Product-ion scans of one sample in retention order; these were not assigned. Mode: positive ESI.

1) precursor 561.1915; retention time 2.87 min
# M/Z rel_int
121.0647 21
131.0494 25
133.0650 46
149.0593 135
159.0438 183
177.0544 309
191.0701 999
195.0649 280
209.0806 126
217.0470 39
317.0826 24
321.0995 23
327.0496 38
335.0946 36

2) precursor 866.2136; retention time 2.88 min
# M/Z rel_int
177.0547 263
191.0698 366
195.0650 183
209.0807 999
235.9767 179
263.9706 350
275.9913 198
294.0034 190
298.0110 85
304.0032 124
307.9971 712
322.0139 163
410.0288 783
520.0880 175

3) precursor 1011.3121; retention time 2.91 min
# M/Z rel_int
90.0417 21
143.0402 25
209.0810 31
217.0468 119
249.0735 32
331.7897 28
429.1362 999
442.2854 29
472.1012 26
605.1677 807
878.6223 31
915.1442 29

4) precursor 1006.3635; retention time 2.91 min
# M/Z rel_int
149.0596 88
175.0393 22
177.0545 243
191.0701 166
195.0651 134
207.0650 246
208.0685 81
209.0809 999

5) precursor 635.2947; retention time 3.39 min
# M/Z rel_int
98.9207 26
235.0434 34
305.2481 28
409.1804 35
423.2346 278
425.2499 490
441.2452 352
455.1699 36
469.4259 27
617.2779 88
635.2945 999

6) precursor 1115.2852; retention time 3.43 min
# M/Z rel_int
85.0289 32
97.0289 53
121.0286 191
145.0283 46
163.0388 999
269.0448 47
287.0552 37
289.0699 40
315.0496 168
325.0912 87
451.1024 260
467.0968 35
468.0979 30
469.1127 753

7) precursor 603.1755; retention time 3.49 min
# M/Z rel_int
97.0655 43
133.0653 59
177.0549 61
195.0649 136
217.0463 143
259.0967 46
260.1008 47
289.0691 55
361.0886 396
379.0995 237
423.2339 100
425.2495 386
441.1527 35
603.1797 999

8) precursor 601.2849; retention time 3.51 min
# M/Z rel_int
119.0105 683
137.0211 253
177.0546 275
178.0581 170
181.0105 594
195.0651 542
196.0684 334
209.0808 971
210.0838 648
293.0419 598
313.0527 273
331.0629 997
423.2340 325
601.2838 999

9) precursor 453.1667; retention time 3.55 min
# M/Z rel_int
183.0647 17
185.0421 49
203.0523 203
203.1037 38
209.0801 21
210.0848 23
229.1197 24
247.1302 54
273.1455 332
277.1771 36
291.1180 303
291.1541 266
409.1820 94
453.1679 999

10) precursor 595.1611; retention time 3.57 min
# M/Z rel_int
85.0288 23
199.0216 38
245.1879 23
261.1817 21
286.0468 237
301.0703 999
401.1915 75
403.2086 34
419.2038 172
421.2172 20

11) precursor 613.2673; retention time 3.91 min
# M/Z rel_int
155.0309 134
167.0699 77
217.0311 100
231.0478 70
243.1714 87
261.1822 371
405.2239 325
407.2399 999
419.2036 199
421.2198 100
423.2353 89
433.2186 69
435.2354 261
437.2136 449

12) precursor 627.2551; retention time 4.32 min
# M/Z rel_int
169.0112 87
219.0471 239
257.1517 64
273.1164 89
291.1262 999
309.1374 230
331.1191 298
333.1364 626
349.1320 112
391.1440 80
431.2026 416
433.2164 182
453.1800 133
627.2607 393

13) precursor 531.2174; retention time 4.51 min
# M/Z rel_int
104.9926 437
116.9926 60
135.0028 35
147.0023 36
165.0137 36
183.0264 56
185.0419 740
283.1644 67
405.2243 999
445.2166 368
487.2278 72

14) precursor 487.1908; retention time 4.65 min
# M/Z rel_int
107.0861 52
161.0185 122
163.0755 42
208.1803 41
225.0869 117
227.0654 92
239.1016 41
313.1382 999
327.1548 127
371.1440 87
425.1891 187
487.1946 46

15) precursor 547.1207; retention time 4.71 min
# M/Z rel_int
171.0415 67
198.0287 486
199.0373 26
201.0519 216
202.0597 500
216.0400 31
229.0460 99
230.0548 999
231.0620 37
262.0810 149
289.0539 39
309.0357 31
425.8958 26
515.0906 35

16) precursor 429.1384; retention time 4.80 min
# M/Z rel_int
159.0440 90
161.0594 19
189.0544 76
190.0624 68
191.0702 277
203.0526 14
217.0468 148
221.0804 82
231.0631 14
249.0736 37
347.0906 20
365.1003 66
397.1266 66
429.1362 999

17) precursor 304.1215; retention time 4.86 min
# M/Z rel_int
150.8083 42
199.0632 71
208.8831 148
219.8967 49
226.8936 111
237.9081 112
239.9037 90
249.2095 39
263.0958 248
269.7670 40
275.7534 47
281.1054 999
299.1170 168
304.1216 91

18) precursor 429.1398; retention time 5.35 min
# M/Z rel_int
131.0491 22
159.0438 139
161.0592 35
175.0382 18
189.0548 102
190.0625 109
191.0700 398
217.0466 124
221.0802 118
249.0731 37
267.0827 28
365.1026 93
397.1270 115
429.1360 999

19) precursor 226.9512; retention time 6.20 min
# M/Z rel_int
84.9602 22
90.9771 999
97.0653 25
107.0495 31
121.0648 53
131.0492 32
135.0439 50
149.0595 135
158.9640 82
167.0705 22
177.0545 202
195.0650 128
209.0806 89

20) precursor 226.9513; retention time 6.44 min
# M/Z rel_int
90.9771 999
107.0493 28
121.0648 54
131.0493 21
135.0441 39
149.0596 104
158.9639 79
177.0544 173
195.0651 104
209.0805 70

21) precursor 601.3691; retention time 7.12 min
# M/Z rel_int
145.9942 48
236.2938 59
251.1266 57
305.6737 51
307.1487 53
317.2079 457
373.2346 108
533.1290 49
601.3707 999

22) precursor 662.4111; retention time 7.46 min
# M/Z rel_int
135.0440 25
149.0595 109
177.0545 337
191.0702 25
195.0651 242
209.0807 999

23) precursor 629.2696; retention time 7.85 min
# M/Z rel_int
75.9848 49
179.8358 54
303.8042 53
482.1882 155
569.2385 111
625.0509 62
629.2700 999

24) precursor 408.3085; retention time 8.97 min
# M/Z rel_int
81.0191 834
94.0268 287
108.0426 91
136.0735 119
150.0889 163
164.1047 112
178.1203 195
192.1362 107
206.1517 169
221.1747 271
236.1621 62
248.1631 82
250.1773 999
266.1724 293

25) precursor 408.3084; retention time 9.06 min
# M/Z rel_int
81.0191 954
94.0267 309
108.0424 115
136.0736 121
150.0889 164
164.1052 159
178.1202 206
192.1362 163
206.1519 195
221.1752 245
236.1623 76
250.1775 999
256.9693 78
266.1722 311

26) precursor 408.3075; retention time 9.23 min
# M/Z rel_int
81.0191 782
94.0268 408
108.0425 86
122.0575 106
136.0729 127
150.0890 201
164.1046 202
178.1201 192
192.1354 154
206.1517 188
221.1747 317
248.1626 84
250.1776 999
266.1719 220

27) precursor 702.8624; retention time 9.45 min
# M/Z rel_int
90.9771 529
158.9639 676
226.9512 999
330.8082 27
362.9251 146
430.9156 52
532.2782 27

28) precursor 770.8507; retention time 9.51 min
# M/Z rel_int
90.9771 452
158.9640 533
171.1588 44
226.9512 999
362.9257 126
430.9146 38
588.6563 33

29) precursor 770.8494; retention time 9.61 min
# M/Z rel_int
90.9771 477
116.9597 23
158.9639 685
183.1734 25
226.9512 999
328.9943 23
362.9254 167
430.9118 56
496.3797 22
704.0900 24

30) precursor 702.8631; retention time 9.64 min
# M/Z rel_int
90.9771 483
158.9640 585
226.9513 999
294.9373 37
362.9259 133
430.9122 21

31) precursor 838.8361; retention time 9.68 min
# M/Z rel_int
90.9771 453
158.9640 636
226.9283 48
226.9512 999
258.9385 25
294.9377 42
326.2202 21
326.8032 24
345.1361 20
362.9259 189
430.9152 95

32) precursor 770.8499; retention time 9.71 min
# M/Z rel_int
90.9771 473
91.9528 21
158.9639 642
226.9513 999
294.9395 33
362.9249 182
416.1050 22
430.9133 62

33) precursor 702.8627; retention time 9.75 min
# M/Z rel_int
90.9771 461
158.9639 606
226.9512 999
294.9390 31
362.9256 128
430.9124 30

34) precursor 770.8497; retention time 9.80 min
# M/Z rel_int
90.9771 390
158.9640 580
226.9512 999
294.9387 24
362.9255 124
430.9123 59

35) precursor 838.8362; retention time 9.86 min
# M/Z rel_int
90.9771 387
158.9639 588
226.9512 999
294.9383 26
362.9253 144
430.9133 107

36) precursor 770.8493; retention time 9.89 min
# M/Z rel_int
90.9770 504
158.9639 627
226.9512 999
294.9385 31
362.9257 176
430.9125 72

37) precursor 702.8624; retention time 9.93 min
# M/Z rel_int
90.9771 492
158.9639 625
226.9512 999
294.9388 29
362.9259 129
430.9117 22

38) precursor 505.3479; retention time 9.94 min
# M/Z rel_int
195.1000 158
240.2329 101
251.1249 71
415.4019 51
505.3477 999

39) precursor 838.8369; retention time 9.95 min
# M/Z rel_int
90.9771 424
158.9639 592
226.9512 999
294.9389 26
362.9262 171
430.9142 111

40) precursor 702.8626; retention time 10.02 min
# M/Z rel_int
90.9771 514
158.9639 649
226.9512 999
294.9374 33
362.9259 145
430.9124 21

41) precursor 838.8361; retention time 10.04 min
# M/Z rel_int
90.9771 462
158.9639 617
226.9512 999
294.9377 43
362.9260 190
430.9138 134

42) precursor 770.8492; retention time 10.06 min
# M/Z rel_int
90.9771 471
91.9522 20
158.9639 611
226.9511 999
294.9387 32
362.9247 135
430.9131 79

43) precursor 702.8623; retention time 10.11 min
# M/Z rel_int
90.9771 484
158.9639 607
226.9512 999
294.9379 29
362.9254 134

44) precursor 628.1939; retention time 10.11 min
# M/Z rel_int
91.0578 306
149.0448 84
167.0553 104
223.0633 495
225.0425 312
227.0222 76
268.9781 160
281.0503 103
285.0091 634
299.0610 393
355.0692 999
359.0276 214
371.1007 197
429.0874 90

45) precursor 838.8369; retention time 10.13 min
# M/Z rel_int
90.9770 485
158.9639 603
226.9512 999
294.9401 27
362.9258 151
422.5011 22
430.9124 91

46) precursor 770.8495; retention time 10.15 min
# M/Z rel_int
90.9771 512
158.9639 636
226.9511 999
294.9402 27
362.9261 153
430.9111 78

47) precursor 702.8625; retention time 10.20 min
# M/Z rel_int
90.9770 467
158.9639 585
226.9512 999
294.9376 27
362.9255 128
430.9122 21

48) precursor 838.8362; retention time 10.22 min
# M/Z rel_int
90.9771 455
158.9639 668
225.8923 30
226.9512 999
294.9386 25
362.9255 210
430.9155 103
478.4478 24

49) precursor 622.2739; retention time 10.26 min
# M/Z rel_int
460.1755 60
475.2113 346
476.2202 105
477.2288 66
503.2066 105
535.2332 199
536.2478 65
547.2331 88
562.2529 183
563.2640 362
590.2563 67
593.2493 75
607.2521 151
622.2785 999

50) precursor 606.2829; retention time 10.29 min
# M/Z rel_int
433.2399 25
459.2172 508
460.2244 55
461.2310 63
473.2333 28
487.2492 34
505.2608 48
519.2362 175
531.2397 31
546.2616 79
547.2701 307
574.2562 95
591.2571 48
606.2828 999

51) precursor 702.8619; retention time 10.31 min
# M/Z rel_int
90.9771 495
158.9640 634
226.9512 999
294.9386 33
362.9259 131
430.9131 22

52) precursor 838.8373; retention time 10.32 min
# M/Z rel_int
90.9771 371
158.9638 599
226.9512 999
294.9390 41
362.9255 176
430.9128 102

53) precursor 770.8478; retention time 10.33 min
# M/Z rel_int
90.9770 514
158.9639 609
226.9512 999
294.9391 28
362.9253 153
430.9138 49

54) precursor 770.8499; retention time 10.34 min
# M/Z rel_int
90.9771 480
158.9639 555
226.9513 999
294.9384 23
362.9250 145
430.9145 45

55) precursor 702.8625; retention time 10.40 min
# M/Z rel_int
90.9771 521
158.9639 625
226.9512 999
294.9391 37
362.9261 154
430.9126 25

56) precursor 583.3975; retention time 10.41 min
# M/Z rel_int
90.9772 89
107.9676 82
158.9639 92
226.9516 177
243.9418 67
247.1307 144
267.7275 45
303.1580 100
583.3962 999

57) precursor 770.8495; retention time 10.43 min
# M/Z rel_int
90.9771 469
158.9640 672
226.9512 999
294.9397 32
362.9261 136
430.9138 58

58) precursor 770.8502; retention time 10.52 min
# M/Z rel_int
90.9771 509
158.9639 640
226.9513 999
294.9395 26
362.9259 131
430.9132 74

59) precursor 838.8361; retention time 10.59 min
# M/Z rel_int
90.9771 422
158.9640 618
179.9630 23
226.9512 999
283.8248 20
294.9380 47
362.9259 166
430.9127 85
536.7968 21
640.8863 25
816.8204 22

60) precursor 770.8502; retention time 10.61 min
# M/Z rel_int
90.9771 528
144.0444 20
158.9640 650
226.9513 999
294.9384 34
362.9267 123
430.9146 73

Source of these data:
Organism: Stachytarpheta cayennensis
Instrument: Q Exactive
Latitude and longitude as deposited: 21.64 N, 158.05 W
Material: plant
Method: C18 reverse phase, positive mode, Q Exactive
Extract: methanol-water (4:1)
Dataset: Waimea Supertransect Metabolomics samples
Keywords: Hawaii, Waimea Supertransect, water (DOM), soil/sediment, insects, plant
